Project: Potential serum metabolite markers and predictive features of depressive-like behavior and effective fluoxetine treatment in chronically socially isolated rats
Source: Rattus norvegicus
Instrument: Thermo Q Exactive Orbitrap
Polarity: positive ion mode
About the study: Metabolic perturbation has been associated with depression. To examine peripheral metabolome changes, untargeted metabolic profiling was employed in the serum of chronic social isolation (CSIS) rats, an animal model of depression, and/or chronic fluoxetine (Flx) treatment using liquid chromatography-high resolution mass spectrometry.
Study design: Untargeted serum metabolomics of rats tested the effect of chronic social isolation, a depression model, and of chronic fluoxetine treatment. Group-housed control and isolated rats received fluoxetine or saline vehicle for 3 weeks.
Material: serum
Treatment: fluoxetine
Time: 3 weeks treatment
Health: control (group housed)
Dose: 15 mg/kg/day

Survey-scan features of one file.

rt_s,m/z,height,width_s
1672,91.0582,1.9e4,57
1675,74.0964,9.0e5,27
1675,118.0860,8.6e5,14
1675,105.0422,5.3e5,78
1675,88.0391,5.3e5,30
1675,72.0807,1.6e5,150
1675,92.0367,4.0e4,152
1675,89.5065,2.3e4,40
1682,184.9853,8.8e4,145
1682,83.0397,6.5e4,34
1682,181.0141,6.2e4,185
1682,83.0819,3.3e4,51
1682,822.7500,1.9e4,61
1689,83.0523,9.3e4,23
1689,82.0526,5.4e4,231
1689,106.0524,4.8e4,54
1692,118.0861,8.5e5,30
1692,83.0688,1.1e5,44
1695,104.1068,1.4e6,37
1695,84.0806,7.8e5,24
1695,447.3454,2.1e4,54
1695,782.5652,2.0e4,109
1699,83.0400,7.3e4,30
1699,111.0201,3.4e4,88
1702,132.1017,6.6e5,24
1709,230.9146,2.6e4,107
1709,130.0496,1.8e4,75
1712,83.0381,2.1e4,20
1716,83.0805,8.6e4,44
1716,109.0222,3.0e4,55
1716,109.5214,2.7e4,82
1716,328.9146,2.0e4,105
1716,79.9898,1.9e4,20
1716,83.0848,1.8e4,24
1716,228.0071,1.8e4,135
1719,118.0860,8.4e5,31
1719,61.0398,7.9e5,48
1719,74.0964,6.4e5,51
1719,88.0391,5.4e5,24
1719,110.0199,4.2e5,116
1719,81.0425,5.0e4,44
1719,758.5658,3.9e4,71
1719,199.9749,3.5e4,85
1719,124.0886,2.8e4,38
1719,369.3541,1.8e4,212
1722,132.1017,6.0e5,34
1722,172.9559,1.0e5,130
1722,61.0479,5.8e4,61
1722,215.9792,4.3e4,86
1726,213.9825,1.4e5,144
1726,89.5065,3.5e4,37
1726,786.5973,2.3e4,92
1726,241.0012,2.3e4,146
1726,80.0326,1.9e4,78
1729,83.0766,3.7e4,24
1733,60.0446,1.5e6,109
1733,84.0574,8.6e5,20
1733,131.5333,4.5e4,98
1733,106.0524,3.9e4,87
1733,100.0788,3.7e4,37
1733,83.0108,2.3e4,103
1733,205.0167,2.0e4,72
1736,84.0806,9.8e5,48
1736,83.0685,1.3e5,27
1736,83.0399,5.6e4,72
1736,100.0720,3.7e4,21
1736,83.0467,3.0e4,85
1736,232.9882,2.3e4,88
1736,136.0213,1.8e4,34
1739,61.0411,1.8e4,27
1743,84.0572,9.2e5,17
1743,101.0708,1.6e5,116
1743,118.1224,1.1e5,44
1743,83.0494,5.8e4,89
1743,83.0873,2.3e4,41
1746,61.0398,7.8e5,63
1746,88.0391,6.7e5,31
1746,74.0964,6.1e5,31
1746,146.9801,5.8e5,35
1746,130.0861,4.1e5,129
1746,342.3358,4.0e5,111
1746,86.0962,3.7e5,238
1746,370.3670,2.3e5,24
1746,67.0417,2.3e5,107
1746,366.3357,2.2e5,55
1746,390.3356,1.0e5,55
1746,368.3515,9.2e4,55
1746,110.5216,4.3e4,88
1746,130.5331,4.3e4,55
1746,810.5968,2.7e4,119
1746,356.3513,2.5e4,149
1750,64.0161,2.5e5,21
1750,83.0517,1.9e5,28
1750,83.0675,1.2e5,14
1757,83.0686,1.0e5,24
1760,83.0525,1.2e5,38
1760,83.0718,6.1e4,21
1760,174.9531,2.7e4,140
1764,83.0580,8.1e5,38
1764,133.0632,2.5e4,102
1777,83.0400,5.1e4,32
1781,124.0886,2.3e4,70
1784,83.0740,2.0e4,32
1791,74.0964,4.6e5,39
1791,82.0526,3.7e4,71
1795,104.1068,1.3e6,46
1795,118.0861,7.0e5,63
1795,108.0680,3.9e5,14
1795,83.0711,3.2e4,18
1806,84.0572,5.0e5,42
1806,81.0422,4.1e4,28
1813,108.0680,3.5e5,18
1813,129.1384,1.9e4,106
1816,83.0395,4.5e4,18
1820,132.1017,6.2e5,198
1820,64.0159,2.4e5,50
1820,106.0524,3.9e4,43
1823,83.0579,4.2e5,78
1823,81.0423,4.4e4,57
1827,104.1068,1.1e6,46
1827,84.0572,4.3e5,18
1830,146.9801,5.9e5,64
1830,105.0421,3.4e5,25
1830,79.0290,2.9e5,25
1830,81.0476,4.0e4,21
1834,144.9819,1.4e6,501
1834,88.0391,7.1e5,35
1834,116.0704,5.5e5,381
1834,74.0963,4.9e5,57
1834,130.0861,4.6e5,85
1838,83.0803,3.9e4,50
1841,83.0816,3.1e4,25
1845,60.0446,4.5e5,39
1852,83.0398,4.2e4,60
1855,88.0391,6.2e5,99
1855,116.0704,5.1e5,43
1855,61.0398,3.0e5,46
1866,83.0517,5.6e4,64
1869,106.0524,3.5e4,46
1880,118.0861,5.3e5,28
1880,130.0861,3.6e5,60
1880,83.0806,3.7e4,14
1880,79.9898,3.7e4,36
1880,83.0403,3.6e4,29
1884,104.1068,8.1e5,18
1884,61.0399,2.6e5,14
1891,74.0964,4.1e5,60
1891,108.0682,2.8e5,21
1898,83.0688,5.5e4,57
1898,133.0631,1.8e4,32
1905,83.0805,4.4e4,75
1909,84.0573,3.4e5,18
1909,81.0474,3.6e4,18
1916,64.0159,2.0e5,32
1916,82.0481,1.9e5,11
1919,100.0789,1.8e4,43
1926,108.0680,3.3e5,14
1926,61.0399,2.5e5,28
1933,130.0861,3.4e5,32
1937,84.0573,4.4e5,25
1937,74.0964,3.3e5,18
1940,83.0579,3.9e5,18
1951,118.0861,6.2e5,60
1951,60.0446,4.8e5,82
1962,390.3357,1.2e5,21
1972,118.0861,5.0e5,14
